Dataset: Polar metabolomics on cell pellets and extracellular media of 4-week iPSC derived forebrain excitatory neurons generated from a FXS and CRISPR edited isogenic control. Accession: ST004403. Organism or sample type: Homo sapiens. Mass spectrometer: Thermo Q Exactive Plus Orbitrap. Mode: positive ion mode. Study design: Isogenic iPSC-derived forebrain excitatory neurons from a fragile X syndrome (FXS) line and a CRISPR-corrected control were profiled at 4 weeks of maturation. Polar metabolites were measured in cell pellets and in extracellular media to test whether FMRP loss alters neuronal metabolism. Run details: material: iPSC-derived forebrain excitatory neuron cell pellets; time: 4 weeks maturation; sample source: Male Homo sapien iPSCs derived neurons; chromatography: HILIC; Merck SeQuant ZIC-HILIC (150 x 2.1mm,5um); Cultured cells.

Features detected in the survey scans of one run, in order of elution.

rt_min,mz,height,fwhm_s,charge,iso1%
0.97,192.113,3.2e4,30,-,-
0.99,105.111,3.6e4,17,-,-
1.01,253.191,3.5e4,13,-,-
1.01,438.379,3.5e4,17,-,-
1.01,183.102,3.1e4,27,-,-
1.01,847.291,2.9e4,13,-,-
1.04,201.160,3.5e4,19,-,-
1.04,151.112,3.0e4,16,-,-
1.04,421.174,2.9e4,9,-,-
1.06,214.217,4.0e4,55,-,-
1.06,708.511,4.0e4,26,-,-
1.06,221.074,3.9e4,30,-,-
1.06,306.072,3.4e4,46,-,-
1.06,200.201,3.4e4,30,-,-
1.06,137.065,3.1e4,12,-,-
1.06,203.184,3.1e4,25,-,-
1.06,394.352,3.1e4,16,-,-
1.06,822.752,2.9e4,14,-,-
1.09,105.045,1.2e5,13,-,-
1.09,194.129,4.6e4,20,-,-
1.09,214.253,3.7e4,45,-,-
1.09,97.065,3.5e4,17,-,-
1.09,135.056,3.2e4,20,-,-
1.09,150.128,3.0e4,10,-,-
1.09,127.073,2.6e4,7,-,-
1.11,130.123,2.6e5,94,-,-
1.11,297.243,4.3e4,64,-,-
1.11,158.093,3.9e4,27,-,-
1.11,233.079,3.4e4,30,-,-
1.11,272.186,2.6e4,13,-,-
1.14,376.306,4.2e4,22,-,-
1.14,89.060,3.8e4,14,-,-
1.14,117.091,3.3e4,13,-,-
1.16,105.045,1.2e5,17,-,-
1.16,167.107,4.3e4,27,-,-
1.16,322.910,3.5e4,23,-,-
1.16,126.075,3.3e4,26,-,-
1.16,103.132,3.0e4,9,-,-
1.18,149.096,4.0e4,42,-,-
1.18,219.124,3.1e4,23,-,-
1.23,199.217,1.9e5,29,-,-
1.23,772.273,4.4e4,32,-,-
1.23,377.229,3.6e4,9,-,-
1.23,87.045,3.4e4,23,-,-
1.23,226.123,2.9e4,19,-,-
1.26,120.066,3.4e4,33,-,-
1.28,88.051,7.1e4,78,-,-
1.28,156.991,5.1e4,66,-,-
1.28,340.315,3.8e4,30,-,-
1.28,252.025,3.7e4,9,-,-
1.28,144.113,3.6e4,20,-,-
1.30,173.165,4.8e4,53,-,-
1.30,215.158,4.5e4,39,-,-
1.30,134.118,3.4e4,32,-,-
1.30,253.191,3.3e4,10,-,-
1.33,182.191,1.1e5,56,-,-
1.33,141.077,9.5e4,79,-,-
1.33,230.139,4.0e4,46,-,-
1.33,208.108,3.7e4,12,-,-
1.33,191.129,3.4e4,14,-,-
1.33,235.181,3.1e4,17,-,-
1.33,211.119,2.8e4,13,-,-
1.35,138.103,1.8e5,82,-,-
1.35,310.201,3.9e4,17,-,-
1.35,225.124,3.7e4,29,-,-
1.35,212.128,3.5e4,14,-,-
1.38,339.312,1.8e5,62,-,-
1.38,116.107,1.4e5,118,-,-
1.38,218.104,5.6e4,75,-,-
1.38,203.093,3.7e4,13,-,-
1.38,297.242,3.4e4,17,-,-
1.38,173.137,3.1e4,22,-,-
1.38,103.132,3.1e4,10,-,-
1.38,166.123,2.9e4,9,-,-
1.38,270.316,2.8e4,17,-,-
1.40,151.062,3.7e4,19,-,-
1.40,137.065,3.1e4,12,-,-
1.42,340.394,5.3e4,27,-,-
1.42,186.149,3.7e4,43,-,-
1.42,160.087,3.6e4,26,-,-
1.42,138.086,3.6e4,22,-,-
1.42,280.163,3.4e4,27,-,-
1.42,135.055,3.1e4,12,-,-
1.42,180.088,3.1e4,27,-,-
1.45,210.197,6.3e4,103,-,-
1.45,296.052,4.9e4,85,-,-
1.45,238.180,3.8e4,65,-,-
1.45,392.287,3.5e4,12,-,-
1.47,104.037,5.2e4,78,-,-
1.47,149.096,4.4e4,27,-,-
1.47,136.112,4.1e4,40,-,-
1.47,394.353,3.3e4,14,-,-
1.47,438.379,3.2e4,13,-,-
1.50,137.090,4.6e4,68,-,-
1.50,551.632,3.0e4,6,-,-
1.52,168.066,4.0e4,45,-,-
1.54,111.044,4.7e4,35,-,-
1.54,400.887,3.6e4,24,-,-
1.54,201.160,3.6e4,24,-,-
1.54,876.799,3.5e4,14,-,-
1.54,250.892,3.4e4,17,-,-
1.57,197.103,5.4e4,78,-,-
1.57,89.060,4.4e4,16,-,-
1.57,152.093,3.8e4,17,-,-
1.57,259.190,3.6e4,27,-,-
1.57,232.170,3.5e4,45,-,-
1.57,188.107,3.3e4,17,-,-
1.57,265.155,3.1e4,16,-,-
1.59,192.077,3.7e4,35,-,-
1.59,290.269,3.5e4,42,-,-
1.59,354.285,3.4e4,17,-,-
1.59,151.112,3.3e4,9,-,-
1.59,200.201,3.3e4,30,-,-
1.59,97.992,3.1e4,14,-,-
1.59,242.284,3.1e4,14,-,-
1.59,252.025,3.1e4,16,-,-
1.59,144.113,2.9e4,12,-,-
1.62,211.181,2.1e5,49,-,-
1.62,119.090,4.0e4,36,-,-
1.62,179.118,3.4e4,14,-,-
1.62,231.134,3.4e4,22,-,-
1.62,200.093,3.3e4,16,-,-
1.64,124.051,4.2e4,68,-,-
1.64,194.154,3.9e4,9,-,-
1.64,230.139,3.6e4,13,-,-
1.64,192.102,3.3e4,20,-,-
1.66,153.077,1.6e5,76,-,-
1.66,234.918,6.4e4,75,-,-
1.66,214.108,5.0e4,90,-,-
1.66,159.100,4.8e4,16,-,-
1.66,208.133,4.4e4,92,-,-
1.69,209.165,4.6e4,68,-,-
1.69,244.933,3.5e4,12,-,-
1.69,252.159,3.1e4,13,-,-
1.71,256.059,4.6e4,72,-,-
1.71,322.910,4.3e4,19,-,-
1.71,119.061,3.7e4,14,-,-
1.71,164.118,3.6e4,16,-,-
1.71,167.107,3.3e4,14,-,-
1.74,96.056,1.1e5,82,-,-
1.74,145.097,1.1e5,84,-,-
1.74,150.066,8.0e4,113,-,-
1.74,157.134,4.6e4,62,-,-
1.74,95.024,3.0e4,9,-,-
1.76,185.201,1.3e5,26,-,-
1.76,146.118,8.4e4,74,-,-
1.76,130.061,5.2e4,68,-,-
1.76,156.113,4.3e4,72,-,-
1.76,164.107,3.8e4,22,-,-
1.76,91.051,3.5e4,9,-,-
1.78,99.092,1.9e5,118,-,-
1.78,167.093,1.8e5,100,-,-
1.78,102.067,1.4e5,74,-,-
1.78,105.045,1.2e5,36,-,-
1.78,161.082,1.1e5,79,-,-
1.78,111.067,8.5e4,43,-,-
1.78,154.990,6.5e4,33,-,-
1.78,113.083,5.7e4,68,-,-
1.78,158.093,4.3e4,35,-,-
1.78,233.079,3.8e4,16,-,-
1.78,445.165,3.6e4,20,-,-
1.78,246.134,3.5e4,17,-,-
1.78,209.190,3.4e4,26,-,-
1.78,103.132,3.4e4,14,-,-
1.81,165.077,1.1e5,88,-,-
1.81,139.050,1.0e5,16,-,-
1.81,204.124,5.4e4,76,-,-
1.81,141.085,4.9e4,75,-,-
1.81,212.165,4.3e4,13,-,-
1.83,260.072,1.9e5,7,-,-
1.83,111.075,7.6e4,62,-,-
1.83,171.186,5.1e4,17,-,-
1.83,120.066,4.2e4,12,-,-
1.86,267.174,2.1e5,14,-,-
1.86,365.305,9.6e4,6,-,-
1.86,532.355,8.6e4,6,-,-
1.88,339.289,2.8e5,9,-,-
1.88,361.274,2.8e5,7,-,-
1.88,363.289,2.4e5,7,-,-
1.88,224.112,1.7e5,13,-,-
1.88,337.274,1.6e5,10,-,-
1.88,836.544,1.3e5,7,-,-
1.88,864.574,8.0e4,6,-,-
1.88,311.258,7.9e4,6,-,-
1.90,629.551,6.5e5,9,1,43
1.90,904.591,6.1e5,9,1,49
1.90,838.560,4.6e5,9,1,58
1.90,788.545,4.2e5,10,1,40
1.90,790.561,4.1e5,10,1,57
1.90,906.605,4.1e5,9,1,56
1.90,762.529,3.3e5,9,1,54
1.90,902.575,1.7e5,7,1,61
1.90,601.519,1.7e5,7,-,-
1.90,577.519,1.6e5,9,-,-
1.90,887.563,1.6e5,7,-,-
1.90,219.174,1.4e5,10,-,-
1.90,889.579,1.4e5,6,1,74
1.90,504.324,1.3e5,6,-,-
1.90,862.558,1.2e5,9,-,-
1.90,575.504,9.9e4,7,-,-
1.93,702.214,5.2e5,10,3,73
1.93,538.520,3.9e5,9,1,35
1.93,776.233,3.8e5,11,1,68
1.93,703.214,3.3e5,11,1,62
1.93,81.505,2.6e5,9,-,-
1.93,566.551,2.6e5,9,-,-
1.93,850.251,2.5e5,10,1,74
1.93,625.519,2.1e5,9,-,-
1.93,81.170,2.1e5,9,-,-
1.93,801.552,2.0e5,7,-,-
1.93,545.457,1.9e5,7,-,-
1.93,564.535,1.7e5,6,-,-
1.93,925.269,1.7e5,10,-,-
1.93,924.270,1.5e5,7,-,-
1.93,73.717,1.5e5,7,-,-
1.93,532.441,1.4e5,7,-,-
1.93,603.535,1.4e5,6,-,-
1.93,536.504,1.3e5,6,-,-
1.93,599.504,1.2e5,6,-,-
1.93,548.541,1.2e5,7,-,-
1.93,786.528,1.0e5,9,-,-
1.95,796.584,7.1e5,20,1,56
1.95,726.542,6.6e5,23,1,43
1.95,716.523,6.5e5,17,-,-
1.95,554.176,5.7e5,9,1,46
1.95,628.195,5.6e5,11,1,59
1.95,371.101,5.5e5,10,-,-
1.95,794.569,5.4e5,18,1,57
1.95,778.574,4.9e5,18,1,40
1.95,780.589,4.8e5,26,1,44
1.95,742.538,4.0e5,18,-,-
1.95,429.373,3.9e5,13,-,-
1.95,740.522,3.7e5,20,-,-
1.95,81.618,3.3e5,6,-,-
1.95,466.175,2.7e5,7,-,-
1.95,700.527,2.5e5,13,1,40
1.95,463.131,2.5e5,9,-,-
1.95,549.452,1.9e5,9,-,-
1.95,493.389,1.7e5,6,-,-
1.95,674.512,1.7e5,7,-,-
1.95,445.120,1.7e5,9,-,-
1.95,449.149,1.6e5,6,-,-
1.95,703.546,1.6e5,7,-,-
1.95,190.072,1.5e5,6,-,-
1.95,531.441,1.4e5,7,-,-
1.95,761.516,1.3e5,9,-,-
1.95,748.527,1.3e5,6,-,-
1.95,75.609,9.6e4,6,-,-
1.97,834.601,6.0e5,14,1,44
1.97,728.557,3.7e5,18,-,-
1.97,430.380,3.4e5,13,-,-
1.97,293.191,3.0e5,7,-,-
1.97,90.066,2.6e5,17,-,-
1.97,862.631,1.9e5,11,-,-
1.97,89.842,1.7e5,9,-,-
1.97,90.178,1.3e5,7,-,-
1.97,90.290,1.3e5,9,-,-
1.97,480.158,1.1e5,7,-,-
2.00,718.574,6.7e5,16,-,-
2.00,746.605,6.3e5,21,1,51
2.00,744.590,6.2e5,17,-,-
2.00,338.342,6.0e5,14,-,-
2.00,806.569,5.9e5,16,1,55
2.00,720.553,5.2e5,18,1,36
2.00,369.352,4.5e5,14,-,-
2.00,768.590,4.3e5,18,1,54
2.00,87.400,4.1e5,14,-,-
2.00,84.397,3.9e5,13,-,-
2.00,223.064,3.5e5,11,-,-
2.00,766.574,3.5e5,17,-,-
2.00,87.176,3.3e5,17,-,-
2.00,794.605,3.2e5,20,-,-
2.00,774.600,3.1e5,20,1,61
2.00,86.952,3.1e5,16,-,-
2.00,449.349,2.8e5,13,-,-
2.00,770.605,2.4e5,24,-,-
2.00,297.083,2.4e5,10,-,-
2.00,690.507,2.3e5,11,-,-
2.00,832.584,2.3e5,14,1,64
2.00,84.061,2.3e5,13,-,-
2.00,792.590,2.1e5,7,-,-
2.00,726.507,2.0e5,11,-,-
2.00,87.511,2.0e5,13,-,-
2.00,797.624,1.7e5,7,-,-
2.00,355.070,1.7e5,7,-,-
2.00,714.507,1.6e5,7,-,-
2.00,84.732,1.4e5,13,-,-
2.00,87.063,1.3e5,9,-,-
2.00,87.624,1.1e5,6,-,-
2.00,688.491,1.1e5,6,-,-
2.02,81.506,7.2e5,16,-,-
2.02,81.171,6.0e5,14,-,-
2.02,81.618,4.5e5,14,-,-
2.02,81.393,4.4e5,13,-,-
2.02,716.559,4.3e5,17,-,-
2.02,237.112,4.0e5,13,-,-
2.02,78.504,3.5e5,17,-,-
2.02,444.332,3.1e5,9,-,-
2.02,301.165,2.9e5,16,-,-
2.02,297.243,2.6e5,13,-,-
2.02,386.196,2.5e5,7,-,-
2.02,81.282,2.5e5,14,-,-
2.02,325.201,2.4e5,10,-,-
2.02,125.000,2.4e5,16,-,-
2.02,717.526,2.4e5,20,-,-
2.02,341.175,2.3e5,9,-,-
2.02,78.280,2.3e5,14,-,-
2.02,743.542,2.2e5,13,-,-
2.02,294.206,2.2e5,9,-,-
2.02,84.284,2.2e5,11,-,-
2.02,378.212,2.1e5,13,-,-
2.02,81.730,2.1e5,21,-,-
2.02,741.526,2.1e5,13,-,-
2.02,370.355,2.1e5,13,-,-
2.02,221.117,2.0e5,16,-,-
2.02,108.056,1.8e5,185,-,-
2.02,449.313,1.7e5,11,-,-
2.02,400.270,1.6e5,10,-,-
2.02,822.636,1.3e5,6,-,-
2.05,421.317,7.2e5,13,1,30
2.05,400.306,6.1e5,10,1,33
2.05,400.233,5.1e5,11,-,-
2.05,84.508,4.1e5,14,-,-
2.05,358.222,3.4e5,14,-,-
2.05,742.574,3.2e5,14,1,50
2.05,295.227,2.1e5,13,-,-
2.05,84.619,1.6e5,10,-,-
2.05,293.693,1.6e5,9,-,-
2.05,778.536,1.3e5,9,-,-
2.07,369.170,7.0e5,11,1,19
2.07,402.249,5.9e5,10,-,-
2.07,281.102,5.4e5,11,-,-
2.07,508.181,5.4e5,10,-,-
2.07,295.190,4.0e5,16,-,-
2.07,269.175,3.9e5,16,-,-
2.07,840.645,3.6e5,24,-,-
2.07,330.228,3.3e5,11,-,-
2.07,147.065,3.2e5,10,-,-
2.07,719.577,3.1e5,20,-,-
2.07,253.180,3.0e5,18,-,-
2.07,360.238,2.8e5,14,-,-
2.07,309.206,2.7e5,10,-,-
2.07,283.154,2.7e5,17,-,-
2.07,320.132,2.6e5,10,-,-
2.07,140.011,2.2e5,14,-,-
2.07,249.149,1.8e5,14,-,-
2.07,536.212,1.5e5,9,-,-
2.09,413.176,6.1e5,11,-,-
2.09,195.138,6.0e5,17,-,-
2.09,430.203,6.0e5,11,1,34
2.09,99.081,5.1e5,14,-,-
2.09,209.154,4.1e5,16,-,-
2.09,719.542,4.1e5,16,-,-
2.09,385.165,4.1e5,9,-,-
2.09,125.096,3.6e5,17,-,-
2.09,209.060,3.5e5,10,-,-
2.09,132.081,3.5e5,14,-,-
2.09,311.185,3.4e5,16,-,-
2.09,107.086,3.2e5,23,-,-
2.09,239.128,3.0e5,14,-,-
2.09,730.592,3.0e5,14,-,-
2.09,346.222,2.9e5,14,-,-
2.09,815.633,2.8e5,23,-,-
2.09,225.149,2.7e5,17,-,-
2.09,223.169,2.7e5,17,-,-
2.09,458.235,2.3e5,11,-,-
2.09,380.228,2.2e5,14,-,-
2.09,445.233,2.2e5,9,-,-
2.09,237.185,2.2e5,11,-,-
2.09,258.170,2.0e5,7,-,-
2.09,782.603,1.8e5,31,-,-
2.09,486.285,1.8e5,7,-,-
2.09,334.222,1.7e5,14,-,-
2.09,111.044,1.7e5,13,-,-
2.09,767.578,1.7e5,14,-,-
2.09,408.259,1.6e5,10,-,-
2.09,157.086,1.4e5,20,-,-
2.09,83.050,1.4e5,31,-,-
2.12,327.159,7.6e5,11,-,-
2.12,111.081,7.4e5,17,-,-
2.12,165.091,6.6e5,21,-,-
2.12,265.107,5.8e5,14,-,-
2.12,249.112,5.5e5,16,-,-
2.12,123.117,5.3e5,18,-,-
2.12,274.165,5.1e5,11,-,-
2.12,99.045,4.9e5,17,-,-
2.12,141.091,4.8e5,17,-,-
2.12,334.186,4.2e5,10,-,-
2.12,227.128,4.0e5,18,-,-
2.12,302.196,3.9e5,14,-,-
2.12,177.091,3.7e5,16,-,-
2.12,153.091,3.5e5,17,-,-
2.12,460.269,3.5e5,13,-,-
2.12,237.149,3.4e5,17,-,-
2.12,253.143,3.4e5,16,-,-
2.12,119.086,3.4e5,24,-,-
2.12,372.217,3.3e5,13,-,-
2.12,362.217,3.2e5,16,-,-
2.12,93.070,3.2e5,9,-,-
2.12,376.234,3.2e5,11,-,-
